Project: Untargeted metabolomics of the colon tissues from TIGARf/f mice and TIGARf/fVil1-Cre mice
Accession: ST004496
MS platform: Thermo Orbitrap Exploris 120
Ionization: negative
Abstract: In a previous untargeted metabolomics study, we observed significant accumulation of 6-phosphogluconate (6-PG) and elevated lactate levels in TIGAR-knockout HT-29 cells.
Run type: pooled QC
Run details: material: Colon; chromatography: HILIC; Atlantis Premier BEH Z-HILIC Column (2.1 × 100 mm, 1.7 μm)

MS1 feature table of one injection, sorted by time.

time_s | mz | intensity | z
541 | 291.0908 | 3.7e4 | -
541 | 298.1297 | 3.1e4 | -
541 | 164.0214 | 2.3e4 | -
541 | 84.0284 | 2.3e4 | -
541 | 134.0472 | 2.9e5 | -
541 | 478.9743 | 8.7e4 | -
541 | 179.0561 | 1.8e5 | -
541 | 265.0749 | 4.6e4 | -
541 | 88.0404 | 4.8e5 | -
541 | 334.9334 | 1.6e5 | -
541 | 100.9461 | 6.3e4 | -
541 | 193.0870 | 3.1e4 | -
541 | 110.0248 | 2.7e4 | -
542 | 270.1348 | 2.3e4 | -
542 | 146.9698 | 3.7e4 | -
542 | 304.2364 | 2.9e4 | -
542 | 110.0360 | 2.6e4 | -
542 | 557.8804 | 2.4e4 | -
542 | 116.9286 | 4.1e5 | -
542 | 120.0316 | 1.7e5 | -
543 | 292.9228 | 7.6e4 | -
543 | 119.9470 | 2.1e5 | -
543 | 197.1547 | 5.8e4 | -
544 | 309.9115 | 3.2e4 | -
544 | 472.9025 | 3.1e4 | -
544 | 134.0472 | 3.0e5 | -
544 | 91.0301 | 2.2e4 | -
544 | 154.9474 | 2.0e5 | -
544 | 124.0074 | 8.6e4 | -
544 | 181.9951 | 2.5e4 | -
544 | 119.9470 | 2.1e5 | -
544 | 456.9288 | 4.0e4 | -
545 | 313.9467 | 4.2e4 | -
545 | 395.9120 | 2.3e4 | -
545 | 128.0353 | 3.1e5 | -
545 | 172.9579 | 1.7e5 | -
545 | 417.3217 | 6.8e4 | -
545 | 422.8850 | 3.3e4 | -
546 | 134.0472 | 2.9e5 | -
546 | 385.9744 | 1.2e5 | -
546 | 88.0404 | 4.8e5 | -
546 | 76.9700 | 8.8e4 | -
546 | 353.8812 | 3.1e4 | -
546 | 143.0212 | 2.4e4 | -
546 | 475.8772 | 2.3e4 | -
547 | 155.9470 | 3.4e4 | -
547 | 392.8914 | 3.2e4 | -
547 | 116.9286 | 4.1e5 | -
547 | 202.0788 | 2.7e5 | -
547 | 83.0251 | 3.6e5 | -
547 | 233.1547 | 6.4e4 | -
547 | 213.1496 | 2.9e4 | -
547 | 101.0608 | 2.4e5 | -
547 | 183.0047 | 1.0e5 | -
547 | 473.2823 | 3.5e4 | -
547 | 605.8400 | 3.3e4 | -
547 | 480.8437 | 2.5e4 | -
547 | 265.1479 | 2.3e4 | -
548 | 419.9105 | 5.5e4 | -
548 | 254.9610 | 3.5e4 | -
548 | 480.9270 | 2.9e4 | -
548 | 80.0016 | 2.5e4 | -
548 | 231.9435 | 3.5e5 | -
548 | 504.8882 | 4.5e4 | -
548 | 271.2279 | 3.6e4 | -
548 | 271.9361 | 2.7e4 | -
548 | 124.0016 | 2.3e4 | -
548 | 179.0561 | 2.1e5 | -
548 | 74.0247 | 1.8e5 | -
548 | 544.8809 | 3.2e4 | -
548 | 520.9196 | 2.6e4 | -
548 | 242.9854 | 2.6e4 | -
548 | 541.8487 | 2.6e4 | -
549 | 135.0313 | 5.7e4 | -
549 | 119.9470 | 2.1e5 | -
549 | 143.9914 | 2.5e5 | -
549 | 94.9806 | 1.8e5 | -
550 | 154.9474 | 2.0e5 | -
550 | 284.2676 | 8.3e4 | -
550 | 182.9641 | 6.2e4 | -
550 | 541.9063 | 3.6e4 | -
550 | 353.9385 | 3.2e4 | -
550 | 522.9000 | 3.1e4 | -
550 | 134.0472 | 2.9e5 | -
550 | 578.8212 | 2.5e4 | -
550 | 88.0404 | 5.0e5 | -
551 | 358.8930 | 2.3e4 | -
551 | 117.0205 | 2.7e4 | -
551 | 128.0353 | 3.4e5 | -
551 | 130.9922 | 5.8e4 | -
552 | 73.0295 | 1.8e5 | -
552 | 85.0043 | 2.1e5 | -
552 | 143.1078 | 1.3e5 | -
552 | 194.9058 | 1.3e5 | -
552 | 138.0197 | 3.0e4 | -
552 | 557.8804 | 2.8e4 | -
552 | 213.0784 | 2.6e4 | -
552 | 132.8679 | 2.6e4 | -
552 | 538.8741 | 2.4e4 | -
552 | 116.9286 | 4.2e5 | -
552 | 84.0284 | 2.3e4 | -
553 | 154.9474 | 1.9e5 | -
553 | 241.2173 | 6.6e4 | -
553 | 459.9032 | 3.4e4 | -
553 | 674.8434 | 2.4e4 | -
553 | 134.0472 | 2.9e5 | -
553 | 154.0635 | 2.4e4 | -
553 | 126.9762 | 3.8e4 | -
553 | 176.9837 | 3.3e4 | -
554 | 143.9915 | 2.5e5 | -
554 | 297.1530 | 2.8e4 | -
554 | 179.0561 | 2.1e5 | -
554 | 74.0247 | 1.9e5 | -
554 | 139.9846 | 7.2e4 | -
554 | 165.0669 | 2.5e4 | -
554 | 95.0251 | 2.4e4 | -
554 | 560.8088 | 2.3e4 | -
554 | 116.9286 | 4.0e5 | -
554 | 83.0251 | 3.7e5 | -
554 | 121.9441 | 8.4e4 | -
554 | 104.0353 | 2.3e4 | -
554 | 134.0472 | 3.1e5 | -
554 | 126.9053 | 2.3e5 | -
554 | 172.9579 | 1.6e5 | -
554 | 209.1547 | 1.2e5 | -
554 | 227.2017 | 1.0e5 | -
554 | 167.1441 | 4.6e4 | -
554 | 205.1598 | 4.3e4 | -
554 | 130.9312 | 2.5e4 | -
555 | 94.9806 | 1.7e5 | -
555 | 103.9567 | 4.6e4 | -
555 | 87.0451 | 4.4e4 | -
555 | 146.9698 | 4.3e4 | -
555 | 428.9774 | 2.8e4 | -
555 | 236.1054 | 5.1e4 | -
555 | 376.8763 | 3.3e4 | -
555 | 120.0316 | 1.8e5 | -
555 | 73.0295 | 1.7e5 | -
555 | 337.9079 | 9.3e4 | -
555 | 683.1009 | 2.9e4 | -
556 | 83.0251 | 3.5e5 | -
556 | 269.2486 | 5.9e4 | 1
556 | 525.8747 | 2.5e4 | -
557 | 199.1703 | 5.3e4 | -
557 | 211.9466 | 2.8e4 | -
557 | 128.0353 | 3.0e5 | -
557 | 119.9470 | 2.3e5 | -
557 | 73.0295 | 1.7e5 | -
557 | 339.1993 | 1.6e5 | -
557 | 234.9811 | 8.3e4 | -
557 | 173.1183 | 4.5e4 | -
557 | 116.9286 | 4.1e5 | -
557 | 171.1027 | 2.8e4 | -
557 | 474.8947 | 2.7e4 | -
557 | 127.0013 | 2.4e4 | -
557 | 327.2330 | 2.4e4 | -
558 | 293.1755 | 7.6e4 | -
558 | 129.0558 | 3.7e4 | -
558 | 507.8627 | 2.8e4 | -
558 | 629.8584 | 2.7e4 | -
558 | 250.9760 | 2.4e4 | -
558 | 332.8951 | 2.4e4 | -
558 | 183.0047 | 1.1e5 | -
558 | 213.1860 | 2.9e4 | -
558 | 526.8687 | 2.4e4 | -
558 | 116.9286 | 4.2e5 | -
558 | 161.9136 | 7.0e4 | -
558 | 435.9418 | 2.8e4 | -
558 | 304.2364 | 2.4e4 | -
559 | 194.9058 | 1.3e5 | -
559 | 340.2028 | 3.8e4 | -
559 | 297.2435 | 3.1e4 | -
559 | 128.0353 | 3.1e5 | -
559 | 143.9914 | 2.4e5 | -
559 | 74.0247 | 2.0e5 | -
559 | 134.8947 | 1.1e5 | -
559 | 85.9996 | 1.0e5 | -
559 | 111.0200 | 9.9e4 | -
559 | 85.0295 | 8.0e4 | -
559 | 212.1373 | 2.8e4 | -
559 | 121.9441 | 8.0e4 | -
559 | 317.2850 | 2.6e4 | -
559 | 105.9549 | 2.5e4 | -
559 | 159.9392 | 2.3e4 | -
560 | 225.9113 | 2.8e4 | -
560 | 312.1720 | 2.4e4 | -
560 | 440.8967 | 3.8e4 | -
560 | 265.9870 | 2.3e4 | -
560 | 223.0374 | 6.6e4 | -
560 | 325.1843 | 1.4e5 | -
560 | 337.2361 | 4.3e4 | -
560 | 523.8942 | 2.6e4 | -
561 | 443.8710 | 2.6e4 | -
561 | 418.3251 | 2.5e4 | -
561 | 83.0251 | 3.2e5 | -
561 | 414.8719 | 2.3e4 | -
561 | 98.9491 | 1.4e5 | -
561 | 371.9047 | 3.9e4 | -
561 | 171.1391 | 3.7e4 | -
561 | 666.7730 | 2.4e4 | -
